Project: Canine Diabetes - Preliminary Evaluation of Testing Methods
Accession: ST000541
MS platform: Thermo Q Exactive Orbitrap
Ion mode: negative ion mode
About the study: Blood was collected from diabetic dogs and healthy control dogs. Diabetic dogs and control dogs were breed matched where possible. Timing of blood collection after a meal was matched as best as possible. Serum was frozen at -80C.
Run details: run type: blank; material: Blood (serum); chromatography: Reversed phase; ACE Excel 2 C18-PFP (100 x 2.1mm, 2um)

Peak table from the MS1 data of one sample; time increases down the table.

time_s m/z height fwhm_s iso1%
902 117.061 3.9e4 2 -
903 84.009 3.3e4 5 -
903 882.619 5.1e4 47 -
903 161.083 4.8e4 10 -
903 159.031 4.4e4 4 -
903 116.795 3.4e4 3 -
903 250.145 3.1e4 2 -
904 124.028 5.6e4 31 -
904 876.506 3.3e4 6 -
904 99.925 3.0e5 5 -
904 121.905 3.3e4 10 -
904 146.055 4.2e4 7 -
904 210.078 3.6e4 3 -
904 199.074 3.1e4 5 -
905 297.243 5.8e4 3 -
905 299.259 3.4e4 2 -
905 116.963 1.2e5 7 -
905 272.231 3.5e4 2 -
905 271.228 1.1e5 3 -
905 88.987 3.5e4 2 -
906 214.859 1.1e5 172 -
907 89.014 4.0e4 2 -
908 269.212 5.7e4 2 -
909 99.925 3.0e5 5 -
909 108.040 3.6e4 3 -
909 200.094 3.8e4 1 -
909 185.083 3.4e4 2 -
910 116.795 5.1e4 3 -
910 117.060 6.4e4 3 -
911 112.999 9.1e4 19 -
912 99.925 2.8e5 1 -
912 200.058 4.2e4 5 -
912 229.084 3.5e4 2 -
913 212.094 4.0e4 2 -
913 188.094 3.7e4 2 -
913 180.078 3.4e4 2 -
913 164.083 3.3e4 1 -
913 510.127 3.5e4 1 -
913 99.925 2.8e5 5 -
914 141.021 6.7e4 1 -
914 174.078 6.2e4 3 -
914 118.005 3.4e4 9 -
914 237.089 5.2e4 1 -
914 81.045 4.1e4 3 -
914 128.025 4.0e4 2 -
914 252.100 3.8e4 2 -
914 156.031 3.7e4 2 -
914 228.089 3.7e4 3 -
914 155.046 3.7e4 2 -
914 239.105 3.6e4 1 -
914 145.931 3.3e4 10 -
914 203.094 3.3e4 2 -
914 129.020 3.2e4 3 -
914 90.981 3.1e4 20 -
914 858.610 4.1e4 19 -
915 90.009 3.1e5 2 -
915 93.009 7.1e4 4 -
916 193.073 4.6e4 4 -
917 135.020 3.2e4 2 -
917 99.925 2.8e5 2 -
917 98.939 1.7e5 60 -
918 116.961 1.5e5 50 -
918 98.036 5.5e4 8 -
918 106.070 3.7e4 2 -
918 200.851 3.4e4 1 -
919 223.074 5.2e4 2 -
919 228.089 3.6e4 2 -
919 879.594 4.3e4 4 -
920 99.925 2.9e5 9 -
920 288.837 3.3e4 2 -
920 91.030 2.0e5 26 -
920 82.041 8.8e4 23 -
920 84.028 6.6e4 10 -
920 94.004 3.7e4 5 -
920 137.055 3.1e4 1 -
920 149.047 2.2e5 3 -
920 150.067 2.0e5 2 -
920 125.036 1.5e5 2 -
920 161.047 1.5e5 1 -
920 202.073 1.3e5 1 -
920 140.047 1.3e5 8 -
920 196.063 8.7e4 1 -
920 182.047 8.3e4 1 -
920 141.021 8.3e4 1 -
920 183.067 7.7e4 1 -
920 166.062 7.3e4 9 -
920 131.044 6.7e4 2 -
920 216.089 6.7e4 1 -
920 152.046 6.6e4 2 -
920 185.083 6.3e4 1 -
920 204.089 6.3e4 1 -
920 89.014 6.1e4 6 -
920 200.094 6.1e4 1 -
920 237.089 6.0e4 1 -
920 118.004 5.7e4 1 -
920 151.062 5.6e4 2 -
920 201.078 5.5e4 1 -
920 178.062 5.5e4 1 -
920 241.084 5.4e4 1 -
920 223.073 5.4e4 1 -
